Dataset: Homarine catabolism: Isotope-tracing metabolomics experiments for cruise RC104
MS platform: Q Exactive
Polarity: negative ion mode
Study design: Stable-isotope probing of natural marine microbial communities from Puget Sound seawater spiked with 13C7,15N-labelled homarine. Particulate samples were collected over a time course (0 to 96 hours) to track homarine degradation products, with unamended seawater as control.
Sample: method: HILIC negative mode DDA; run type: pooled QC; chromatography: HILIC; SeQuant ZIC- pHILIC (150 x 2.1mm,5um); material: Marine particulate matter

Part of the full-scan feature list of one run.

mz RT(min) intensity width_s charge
85.9983 0.08 1.4e5 19 -
105.9881 0.08 1.4e5 17 -
84.9499 0.10 8.1e5 74 -
94.9641 0.10 1.0e5 7 -
82.9528 0.13 2.0e6 74 -
167.9307 0.15 1.5e5 44 -
94.9641 0.17 1.0e5 18 -
61.0005 0.19 1.4e5 19 -
61.9951 0.21 1.8e6 44 -
214.0807 0.40 1.4e5 16 -
61.9870 0.50 9.0e6 6 -
107.0350 0.50 1.1e6 12 1
82.0398 0.50 5.6e5 6 -
121.0507 0.50 4.2e5 6 -
92.0241 0.50 3.3e5 12 -
148.0506 0.50 2.2e5 12 -
124.0504 0.50 2.2e5 9 -
122.0348 0.50 2.2e5 6 -
136.0505 0.50 2.2e5 12 -
134.0348 0.50 2.0e5 12 -
163.0615 0.50 1.8e5 8 -
66.0085 0.50 1.6e5 6 -
110.0347 0.50 1.5e5 12 -
131.0351 0.50 1.5e5 12 -
68.0129 0.50 1.4e5 6 -
95.0238 0.50 1.3e5 10 -
61.0007 0.50 1.2e5 17 -
147.0665 0.50 1.2e5 12 -
108.0190 0.50 1.2e5 6 -
61.9953 0.73 1.8e6 5 -
62.9960 0.73 1.7e6 99 -
61.0005 0.73 1.3e5 13 -
81.0445 0.77 4.1e5 192 -
61.9953 0.84 1.6e6 6 -
214.0809 0.84 1.4e5 21 -
107.0352 0.89 2.3e5 5 -
122.9663 0.91 1.2e5 131 -
100.9843 0.92 1.9e5 241 -
107.0350 0.94 4.0e5 18 -
131.0351 0.94 1.1e5 5 -
61.0007 1.08 1.1e5 15 -
188.9386 1.10 1.0e5 93 -
61.9952 1.12 1.5e6 8 -
162.9591 1.12 1.1e5 79 -
61.9870 1.21 1.7e6 10 -
61.0005 1.23 1.3e5 13 -
298.9427 1.33 2.3e5 17 -
289.1807 1.47 1.1e5 17 1
237.0351 1.47 1.0e5 11 -
199.1696 1.51 1.5e5 20 1
61.9953 1.54 1.5e6 6 -
223.0193 1.54 3.0e5 13 1
263.1650 1.56 1.6e5 17 1
171.1381 1.58 2.1e5 17 1
333.2069 1.58 1.2e5 24 1
61.9870 1.60 9.4e5 8 -
449.2025 1.60 2.1e5 17 1
61.0007 1.62 1.4e5 20 -
157.1224 1.64 1.1e6 15 1
214.0810 1.66 1.5e5 20 -
62.9960 1.71 1.6e6 26 -
61.9951 1.73 1.7e6 49 -
61.0005 1.73 1.3e5 11 -
143.1066 1.75 6.7e5 19 1
145.0509 1.75 1.3e5 5 -
319.1395 1.75 1.0e5 14 1
214.0806 1.79 1.2e5 5 -
351.2174 1.82 1.4e5 20 -
80.9639 1.90 1.6e5 5 -
185.0269 1.95 1.2e6 23 1
207.0115 1.95 7.2e5 24 1
129.0909 1.95 2.6e5 15 1
242.1757 1.95 1.4e5 15 1
173.0809 2.04 1.2e5 11 1
171.1017 2.13 1.1e5 30 -
149.0597 2.20 1.6e5 13 1
171.0112 2.22 2.9e5 15 -
115.0752 2.24 2.1e6 11 1
145.0508 2.24 1.1e5 12 -
62.9960 2.26 1.5e6 23 -
214.0808 2.26 1.4e5 12 -
215.0828 2.35 2.6e5 8 2
183.1018 2.35 1.9e5 7 1
225.1603 2.35 1.7e5 11 1
139.0059 2.35 1.6e5 10 -
297.1704 2.35 1.5e5 8 1
131.0702 2.35 1.4e5 7 -
91.0207 2.38 8.2e5 18 -
155.0703 2.38 3.0e5 6 -
193.0862 2.38 1.5e5 7 -
233.1026 2.40 1.9e6 6 1
101.0595 2.40 5.5e5 7 -
237.1240 2.40 2.4e5 8 1
199.0605 2.40 1.5e5 6 -
261.1341 2.40 1.2e5 6 -
121.0507 2.42 1.3e5 7 -
61.9953 2.47 1.5e6 6 -
61.9869 2.47 6.5e5 10 -
74.9925 2.47 1.2e5 147 -
157.0860 2.49 1.3e5 23 -
116.9273 2.52 1.5e6 22 -
132.0555 2.54 2.2e5 26 -
62.9960 2.56 1.7e6 18 -
121.0282 2.56 1.5e5 5 -
194.9051 2.56 1.4e5 20 -
214.0809 2.58 1.5e5 15 -
145.0509 2.58 1.2e5 20 -
117.9274 2.61 1.5e5 22 1
61.9870 2.63 8.0e5 5 -
61.9952 2.65 1.7e6 5 -
61.0005 2.74 1.4e5 22 -
214.0808 2.78 1.5e5 21 -
61.0007 2.87 1.3e5 20 -
121.0282 2.89 2.8e5 37 -
91.0288 2.96 2.2e5 36 -
92.0241 2.96 1.5e5 8 -
125.0344 2.96 1.0e5 40 1
61.9870 3.00 1.6e6 25 -
96.9588 3.00 1.9e5 88 -
124.9902 3.14 2.5e5 32 -
61.9870 3.16 8.7e5 8 -
61.9870 3.27 9.3e5 14 -
61.0007 3.31 1.3e5 16 -
214.0809 3.42 1.5e5 26 -
61.0005 3.46 1.3e5 18 -
92.0241 3.48 1.2e5 5 -
61.9953 3.50 1.5e6 5 -
61.0008 3.66 1.2e5 9 -
214.0806 3.70 1.4e5 39 -
87.0438 3.73 3.2e5 32 1
61.0004 3.73 1.3e5 7 -
61.1150 3.77 1.0e5 12 -
233.0662 3.81 1.9e5 32 1
83.0238 3.83 3.4e5 12 -
61.0006 3.83 1.2e5 8 -
61.9870 3.88 9.7e5 11 -
137.0345 3.90 2.6e5 25 1
61.9870 4.01 1.1e6 16 -
110.9745 4.24 2.3e5 24 -
61.9870 4.26 9.7e5 7 -
61.0007 4.26 1.2e5 13 -
82.9528 4.28 5.6e5 78 -
214.0809 4.37 1.4e5 18 -
61.9870 4.39 1.0e6 8 -
81.0445 4.46 3.3e5 36 -
61.9870 4.52 1.0e6 8 -
87.0074 4.59 1.2e5 29 -
61.9870 4.61 1.0e6 8 -
214.0807 4.61 1.3e5 8 -
61.0005 4.61 1.2e5 15 -
115.0388 4.63 1.0e5 36 -
214.0809 4.72 1.4e5 15 -
61.9870 4.85 1.1e6 12 -
81.0445 4.85 3.6e5 76 -
82.9528 4.87 3.9e5 28 -
61.0006 4.87 1.1e5 15 -
214.0809 4.99 1.3e5 14 -
76.9687 5.08 1.4e5 325 -
95.9789 5.10 1.1e5 437 -
134.0460 5.13 6.5e5 26 1
126.9038 5.19 3.9e5 15 -
146.9649 5.25 5.2e5 74 -
214.0808 5.29 1.7e5 10 -
61.9870 5.38 1.1e7 45 -
209.9484 5.38 2.0e6 26 1
63.9912 5.42 1.0e5 43 -
61.0007 5.44 1.4e5 13 -
73.0282 5.44 1.1e5 36 -
61.1150 5.58 1.0e5 12 -
106.0398 5.62 1.4e6 20 1
107.0350 5.62 3.1e5 10 1
132.0556 5.62 1.8e5 17 -
91.0288 5.62 1.5e5 20 -
214.0808 5.66 1.9e5 13 1
61.9951 5.68 2.4e6 174 -
62.9960 5.68 2.2e6 215 -
61.0006 5.70 1.9e5 5 -
141.0002 5.70 1.1e5 9 -
61.1150 5.77 1.4e5 5 -
61.0007 5.85 1.7e5 38 -
214.0810 6.10 1.7e5 27 -
136.0393 6.15 1.0e5 30 -
306.0578 6.31 1.2e5 31 -
111.0187 6.33 2.2e5 31 -
106.0398 6.35 1.8e6 7 1
83.0238 6.35 5.2e5 15 1
107.0350 6.35 3.7e5 11 1
109.0395 6.35 3.4e5 13 1
81.0445 6.35 3.4e5 68 -
91.0289 6.35 3.0e5 5 -
82.0398 6.35 2.0e5 5 -
132.0556 6.35 1.9e5 9 1
145.0509 6.35 1.4e5 4 -
82.0285 6.35 1.2e5 15 -
92.0241 6.35 1.2e5 7 -
65.0132 6.35 1.0e5 5 -
61.9953 6.40 1.5e6 10 -
61.0008 6.45 1.1e5 16 -
61.0005 6.53 1.2e5 13 -
61.9952 6.55 1.6e6 5 -
214.0808 6.55 1.5e5 54 -
61.9952 6.60 1.5e6 5 -
164.0707 6.60 1.4e5 29 -
62.9960 6.73 1.5e6 11 -
61.9951 6.80 1.6e6 16 -
61.0008 6.82 1.3e5 20 -
61.9870 6.84 2.1e6 17 -
62.9960 6.84 1.6e6 25 -
89.0231 6.86 1.7e6 26 -
145.0509 6.86 1.0e5 12 -
61.9953 6.88 1.4e6 5 -
61.9870 6.99 1.8e6 12 -
135.0300 6.99 1.1e5 24 -
61.9952 7.01 1.5e6 10 -
81.0445 7.03 2.5e5 28 -
61.0007 7.10 1.0e5 8 -
152.0012 7.14 1.5e5 25 -
74.9925 7.23 3.8e5 37 -
61.9870 7.30 1.7e6 18 -
62.9960 7.30 1.4e6 12 -
283.1297 7.32 1.2e5 25 1
214.0809 7.34 1.4e5 16 -
74.9925 7.36 4.6e5 13 -
61.0007 7.36 1.2e5 13 -
61.9951 7.38 1.7e6 22 -
145.0508 7.43 1.2e5 12 -
61.9953 7.47 1.4e6 7 -
61.0005 7.47 1.3e5 13 -
81.0445 7.54 2.4e5 144 -
130.0862 7.54 2.3e5 20 1
61.9953 7.56 1.5e6 5 -
214.0807 7.56 1.4e5 19 -
61.0008 7.65 1.0e5 7 -
61.9953 7.67 1.5e6 9 -
65.0132 7.76 1.0e5 6 -
145.0508 7.78 1.0e5 6 -
61.9870 7.80 3.7e6 45 -
214.0810 7.89 1.4e5 30 -
178.0712 7.91 1.2e5 16 -
116.0704 7.91 1.2e5 16 -
159.0288 7.94 1.2e5 17 -
62.9960 7.96 1.5e6 35 -
74.9925 7.96 7.6e5 37 -
124.9902 7.98 2.4e6 16 1
128.0341 7.98 1.1e6 20 1
106.0398 8.01 1.4e6 33 -
145.0509 8.01 1.5e5 14 -
92.0241 8.01 1.2e5 12 -
107.0350 8.11 3.6e5 14 -
120.0555 8.11 1.1e5 25 -
61.9953 8.13 1.4e6 5 -
61.9870 8.18 1.9e6 8 -
76.9687 8.18 1.4e5 123 -
136.0393 8.42 1.0e5 17 -
61.9953 8.46 1.4e6 5 -
83.0238 8.50 3.8e5 17 -
91.0289 8.50 2.3e5 68 -
132.0556 8.57 2.3e5 32 -
140.9645 8.60 1.4e5 55 -
61.9870 8.64 2.0e6 32 -
61.0007 8.77 1.8e5 9 -
214.0805 8.77 1.3e5 10 -
61.9870 8.82 2.1e6 7 -
182.8241 8.84 3.8e5 63 -
214.0805 8.84 1.4e5 16 -
180.8261 8.86 2.1e5 61 -
150.0411 8.86 2.0e5 16 -
184.8221 8.86 1.9e5 58 -
305.6790 8.89 2.2e5 50 -
61.1149 8.89 1.4e5 11 -
299.6849 8.89 1.2e5 50 -
61.0005 8.91 2.2e5 11 -
61.1150 8.93 1.9e5 20 -
178.8433 8.93 1.2e5 32 -
80.9155 8.95 1.6e7 48 -
78.9176 8.95 1.2e7 50 -
140.9182 8.95 3.1e6 51 1
61.9951 8.95 2.6e6 58 -
303.6809 8.95 4.2e5 50 -
301.6829 8.95 3.6e5 50 -
224.7623 8.95 2.8e5 52 -
375.6044 8.95 1.5e5 39 -
155.0009 8.97 2.7e5 5 -
61.0168 8.97 1.6e5 7 -
180.8413 8.97 1.2e5 34 -
373.6065 8.99 1.0e5 37 -
61.9870 9.02 2.6e6 20 -
294.6880 9.02 4.9e5 46 1
222.7642 9.02 3.8e5 53 -
298.6840 9.02 1.8e5 40 -
220.7662 9.02 1.6e5 54 -
292.6901 9.02 1.6e5 40 -
145.0509 9.10 1.4e5 18 -
132.0556 9.11 2.2e5 18 -
105.0445 9.11 1.0e5 18 -
306.6779 9.18 1.0e5 56 -
107.0350 9.23 3.3e5 18 -
83.0238 9.23 3.2e5 20 -
109.0395 9.23 3.0e5 20 1
92.0241 9.23 1.1e5 18 -
82.0285 9.23 1.1e5 8 -
65.0132 9.23 1.0e5 8 -
82.0397 9.23 1.0e5 18 -
214.0804 9.28 1.4e5 26 -
133.9840 9.35 1.2e5 46 -
302.6825 9.36 1.0e5 54 -
132.9832 9.43 4.1e5 102 -
61.0007 9.43 1.9e5 41 -
61.9953 9.45 2.0e6 4 -
61.9870 9.45 1.8e6 6 -
304.6801 9.45 1.5e5 55 -
76.9901 9.47 2.4e5 97 -
61.0166 9.47 1.2e5 3 -
106.0398 9.48 1.4e6 11 1
107.0350 9.48 3.6e5 8 -
145.0509 9.48 1.6e5 4 -
61.1150 9.48 1.2e5 15 -
134.9807 9.48 1.1e5 95 -
74.9925 9.53 1.7e6 122 1
90.9700 9.53 3.5e5 140 -
214.0806 9.53 1.3e5 21 -
114.0548 9.55 1.4e5 15 -
250.7385 9.62 1.5e5 12 -
252.7360 9.64 1.1e5 12 -
152.9948 9.66 3.6e5 44 -
214.0808 9.67 1.2e5 16 -
76.9687 9.71 1.1e5 43 -
199.8043 9.73 2.2e5 29 -
178.8145 9.73 1.3e5 20 -
195.8101 9.76 3.4e5 30 -
206.7884 9.76 1.4e5 16 -
204.7909 9.76 1.3e5 17 -
197.8072 9.78 4.9e5 26 -
209.9484 9.80 1.8e5 18 1
61.0005 9.84 1.3e5 5 -
61.9870 9.86 1.5e6 11 -
184.9264 9.86 1.9e5 28 -
61.0007 9.90 1.3e5 5 -
182.9292 9.92 4.9e5 32 1
134.8935 9.94 2.2e5 106 -
61.0168 9.94 1.0e5 9 -
132.8667 9.97 3.6e5 94 -
169.8326 9.99 1.0e5 58 -
159.9044 10.04 2.4e5 15 -
134.8637 10.04 1.8e5 103 -
167.8358 10.04 1.3e5 40 -
61.1150 10.04 1.3e5 17 -
134.8649 10.06 1.0e5 101 -
174.8384 10.08 3.9e5 21 1
172.8407 10.08 3.1e5 22 -
92.9267 10.16 4.0e5 15 -
70.9447 10.16 1.3e5 8 -
61.0008 10.16 1.3e5 5 -
155.0009 10.18 6.8e5 89 -
61.0005 10.22 1.4e5 18 -
94.9238 10.32 3.2e5 22 -
127.0501 10.36 1.1e5 15 -
106.0398 10.38 1.8e6 18 1
107.0350 10.38 3.2e5 6 -
145.0509 10.38 1.5e5 9 -
92.0241 10.38 1.4e5 6 -
130.0399 10.38 1.1e5 6 -
131.8888 10.40 8.4e5 23 -
61.0008 10.40 1.3e5 17 -
61.1150 10.40 1.0e5 11 -
92.9267 10.44 5.6e5 16 -
94.9238 10.47 4.0e5 12 -
74.9388 10.47 1.2e5 13 -
70.9448 10.56 8.7e5 42 -
72.9418 10.56 7.7e5 42 -
61.9870 10.58 6.3e6 20 -
87.9713 10.58 1.4e5 27 -
289.0695 10.60 5.1e5 20 1
248.0513 10.60 1.4e5 56 -
142.9718 10.60 1.2e5 24 -
253.0926 10.60 1.1e5 15 -
89.9684 10.60 1.0e5 27 -
92.9267 10.64 6.1e5 22 -
131.8888 10.65 9.4e5 16 -
74.9389 10.72 1.6e5 35 -
157.9072 10.74 1.5e6 85 -
61.9870 10.76 6.5e6 46 -
97.9718 10.76 1.4e5 69 -
117.0181 10.76 1.1e5 60 -
146.8657 10.78 2.5e5 53 -
156.9109 10.78 2.3e5 83 -
144.8686 10.80 2.4e5 56 -
130.8881 10.84 9.1e6 71 1
155.9101 10.84 1.9e6 85 -
114.9190 10.84 2.2e5 63 -
80.9155 10.84 1.3e5 14 -
159.9044 10.86 3.1e5 72 -
92.9267 10.88 5.0e5 7 -
154.0169 10.90 2.8e5 52 -
158.9080 10.90 1.5e5 84 -
128.8910 10.93 8.2e6 71 1
132.8852 10.93 3.8e6 71 -
134.8824 10.93 5.4e5 69 -
126.9024 10.93 2.6e5 63 -
167.0122 10.93 1.4e5 47 -
